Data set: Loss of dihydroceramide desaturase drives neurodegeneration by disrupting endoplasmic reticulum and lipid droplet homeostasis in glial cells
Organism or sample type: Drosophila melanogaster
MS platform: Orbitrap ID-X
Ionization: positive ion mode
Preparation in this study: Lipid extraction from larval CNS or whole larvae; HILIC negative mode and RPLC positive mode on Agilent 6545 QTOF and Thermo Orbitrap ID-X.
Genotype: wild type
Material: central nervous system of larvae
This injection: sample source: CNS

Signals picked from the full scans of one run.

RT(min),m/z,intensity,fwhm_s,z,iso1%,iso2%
14.47,800.591,1.1e6,5,1,46,15
14.51,878.575,5.5e6,6,1,51,16
14.51,861.548,1.3e6,6,1,47,12
14.51,601.519,9.8e5,6,1,46,11
14.51,883.530,9.1e5,7,1,55,-
14.51,906.606,7.1e5,7,1,57,16
14.52,710.473,6.2e5,11,-,-,-
14.53,688.491,8.3e6,11,1,40,10
14.62,459.387,3.5e5,5,1,30,4
14.63,718.538,6.5e5,7,1,50,17
14.65,555.385,3.9e5,8,-,-,-
14.67,1083.789,6.7e6,7,-,-,-
14.67,1085.794,1.7e6,6,1,37,-
14.67,570.367,4.6e5,9,-,-,-
14.67,588.465,3.8e5,6,-,-,-
14.67,618.512,4.0e7,8,1,38,7
14.67,632.528,3.1e7,7,1,42,8
14.67,604.497,6.2e6,8,1,34,-
14.67,578.461,1.9e6,8,1,40,-
14.67,768.598,6.5e5,6,-,-,-
14.67,646.544,4.8e5,6,1,38,-
14.67,579.475,4.0e5,7,-,-,-
14.67,345.209,3.6e5,6,-,-,-
14.68,1084.793,5.1e6,6,-,-,-
14.68,1079.837,1.6e6,6,-,-,-
14.69,531.408,1.5e8,6,1,33,6
14.69,553.390,9.0e6,8,1,32,7
14.69,534.407,2.1e6,6,1,24,-
14.70,1099.763,4.3e5,6,1,80,-
14.71,576.465,5.6e7,8,1,35,-
14.71,1061.807,1.4e7,6,1,67,25
14.71,533.404,6.2e6,6,-,-,-
14.71,1106.865,5.4e6,7,-,-,-
14.71,575.445,4.0e6,10,-,-,-
14.71,1078.834,2.2e6,6,-,-,-
14.71,589.461,2.0e6,11,-,-,-
14.71,1108.869,1.5e6,7,-,-,-
14.71,590.481,7.0e5,8,-,-,-
14.71,1080.838,6.9e5,5,1,31,15
14.71,606.504,4.9e5,6,-,-,-
14.71,1316.928,3.5e5,5,1,86,42
14.73,578.472,3.2e6,8,-,-,-
14.73,569.364,1.3e6,8,-,-,-
14.73,808.510,9.6e5,7,1,46,15
14.73,786.528,1.2e7,7,1,43,12
14.73,1107.868,4.0e6,6,-,-,-
14.73,590.464,7.3e5,11,-,-,-
14.73,621.512,6.2e5,8,-,-,-
14.73,1109.870,5.8e5,6,-,-,-
14.73,635.527,4.1e5,8,-,-,-
14.73,831.586,3.4e5,8,1,58,-
14.76,764.543,1.1e6,5,-,-,-
14.78,765.547,5.1e5,5,1,25,-
14.79,782.569,2.1e7,13,1,48,13
14.79,878.575,2.9e6,5,1,48,16
14.79,601.519,7.1e5,6,1,47,10
14.79,861.549,6.1e5,5,1,54,15
14.79,575.504,4.1e5,5,-,-,-
14.79,883.530,3.5e5,5,1,47,17
14.80,641.502,4.8e5,5,1,40,-
14.80,547.403,4.3e5,5,1,31,-
14.83,592.460,7.5e6,5,1,34,6
14.83,659.512,7.2e6,5,1,39,9
14.83,564.429,4.1e6,5,1,36,-
14.83,569.385,9.6e5,5,1,32,5
14.83,681.494,6.2e5,6,1,40,9
14.83,634.507,5.5e5,5,1,44,3
14.84,744.554,1.0e6,12,1,41,10
14.86,714.507,1.7e7,6,1,44,11
14.86,1428.005,3.4e5,5,1,93,39
14.87,736.489,1.4e6,7,1,44,11
14.87,758.471,3.8e5,6,1,45,-
14.94,804.551,6.6e5,13,1,49,-
15.01,786.528,2.8e6,7,1,48,12
15.01,724.572,1.3e6,5,1,45,12
15.01,808.510,4.5e5,6,1,48,13
15.08,758.470,7.4e5,8,1,38,-
15.08,531.408,2.4e6,2,1,33,6
15.08,912.452,3.9e5,9,-,-,-
15.11,714.506,4.5e7,6,1,44,10
15.11,706.538,3.7e6,6,1,41,10
15.11,736.488,3.3e6,8,1,43,-
15.11,1428.005,1.8e6,5,1,82,49
15.11,573.488,9.8e5,5,1,42,7
15.11,801.611,6.5e5,6,1,47,15
15.11,815.627,5.9e5,6,1,44,15
15.11,1449.987,5.4e5,5,1,95,40
15.14,654.530,4.2e5,5,1,48,15
15.14,738.495,4.2e5,7,-,-,-
15.17,770.569,9.3e5,7,1,49,13
15.17,490.462,3.3e5,5,1,34,6
15.27,726.531,4.9e5,5,1,43,13
15.27,768.577,4.1e5,5,1,55,-
15.28,698.499,4.3e5,6,1,40,-
15.30,762.504,1.4e6,12,1,50,13
15.30,784.486,4.2e5,11,1,38,10
15.32,740.522,1.7e7,6,1,45,12
15.32,735.563,1.8e6,7,-,-,-
15.32,1472.067,8.5e5,5,1,100,55
15.33,732.514,3.8e5,6,-,-,-
15.33,833.674,3.4e5,6,-,-,-
15.33,776.591,1.4e6,7,1,45,12
15.33,770.509,5.4e5,6,1,40,11
15.33,750.587,4.9e5,5,-,-,-
15.33,791.610,4.9e5,9,1,28,-
15.33,819.658,4.1e5,7,-,-,-
15.35,754.535,4.5e6,7,-,-,-
15.35,1464.098,2.1e6,5,1,88,43
15.35,854.575,7.0e5,8,1,47,16
15.35,702.507,4.0e5,7,1,49,-
15.35,733.588,3.7e5,4,1,18,-
15.36,790.606,1.0e6,9,-,-,-
15.36,930.499,4.3e5,8,1,48,17
15.36,732.553,8.7e7,7,1,45,11
15.36,755.539,1.9e6,7,1,18,-
15.36,680.546,1.8e6,6,1,47,12
15.36,708.577,6.2e5,6,1,48,8
15.36,839.513,4.6e5,7,1,40,14
15.44,545.423,4.6e5,6,1,39,-
15.45,661.528,2.2e7,7,1,43,9
15.45,683.510,2.4e6,7,1,40,8
15.45,1322.047,6.0e5,4,1,74,36
15.45,705.492,5.0e5,6,1,43,10
15.45,590.481,4.3e5,5,1,39,6
15.46,520.509,6.2e5,6,1,42,10
15.51,664.491,9.6e5,5,1,41,-
15.51,880.591,8.0e5,5,-,-,-
15.51,1419.089,3.5e5,3,1,83,37
15.53,814.640,7.3e5,5,1,54,16
15.53,610.504,5.4e5,4,1,38,13
15.53,764.534,5.3e5,7,-,-,-
15.53,756.554,4.9e5,8,-,-,-
15.53,1490.114,4.0e5,4,1,82,49
15.55,762.528,3.8e6,9,1,49,-
15.55,851.251,5.4e5,5,-,-,-
15.55,852.249,5.3e5,5,-,-,-
15.55,728.522,3.8e5,6,1,51,-
15.57,784.509,5.1e5,8,1,48,9
15.58,850.251,7.9e5,5,-,-,-
15.62,816.622,1.2e6,13,1,64,13
15.62,956.515,5.5e5,9,1,49,15
15.62,859.689,4.9e5,8,1,68,13
15.62,770.061,3.9e5,3,-,-,-
15.63,758.569,1.3e8,7,1,48,12
15.63,780.551,6.0e6,6,1,49,11
15.63,865.528,5.4e5,9,1,41,14
15.63,796.525,4.5e5,7,1,72,-
15.63,781.052,3.9e5,5,1,21,-
15.63,848.538,3.3e5,8,-,-,-
15.67,880.590,2.3e6,6,1,55,18
15.67,758.609,1.0e6,6,1,33,6
15.67,863.564,5.2e5,6,1,49,-
15.67,845.674,4.9e5,13,-,-,-
15.67,908.622,3.5e5,6,1,57,-
15.69,788.543,1.9e7,6,1,46,12
15.69,802.606,1.8e6,10,1,48,14
15.69,810.525,1.2e6,7,1,49,16
15.69,1448.067,9.8e5,6,1,83,41
15.69,603.535,8.1e5,7,1,36,-
15.69,706.561,7.8e5,4,1,43,-
15.69,833.601,6.0e5,7,1,52,17
15.69,758.528,5.8e5,8,-,-,-
15.69,758.621,3.9e5,8,1,39,-
15.73,1238.842,2.0e6,5,1,84,35
15.73,1210.811,1.6e6,5,1,82,32
15.73,1478.041,7.5e5,6,1,88,53
15.73,791.552,4.6e5,7,-,-,-
15.74,549.488,8.9e5,7,1,38,8
15.74,690.507,3.5e7,7,1,41,9
15.74,1380.005,9.5e5,4,1,86,43
15.74,777.611,5.2e5,6,1,45,15
15.74,1237.823,4.2e5,5,-,-,-
15.74,791.627,4.0e5,6,1,50,13
15.74,766.559,3.8e5,5,1,43,12
15.75,664.551,9.1e5,6,1,45,12
15.75,734.471,4.6e5,6,1,43,6
15.76,636.520,2.0e6,5,1,40,10
15.76,712.489,1.9e6,7,1,42,9
15.76,706.598,4.2e5,5,1,48,14
15.81,770.614,1.1e6,6,1,51,18
15.81,700.572,5.7e5,6,1,39,13
15.81,1474.083,4.5e5,4,1,91,-
15.86,842.638,8.7e5,9,1,57,16
15.86,784.584,6.9e7,7,1,50,13
15.86,806.566,3.2e6,7,1,50,13
15.86,828.622,1.3e6,9,1,51,15
15.86,492.478,1.1e6,6,1,40,9
15.86,510.488,9.2e5,6,1,37,-
15.86,531.408,7.3e5,3,-,-,-
15.86,871.689,3.4e5,7,1,53,16
15.94,663.543,5.2e5,6,-,-,-
16.00,746.569,3.4e6,6,1,43,11
16.00,739.507,1.8e6,13,1,28,-
16.00,796.629,9.3e5,4,1,46,13
16.00,566.478,3.9e5,4,1,29,-
16.02,756.553,4.0e5,7,-,-,-
16.02,716.522,9.1e7,6,1,44,11
16.02,1432.036,6.2e6,5,1,92,44
16.02,738.504,4.3e6,13,-,-,-
16.02,575.503,2.1e6,6,1,47,8
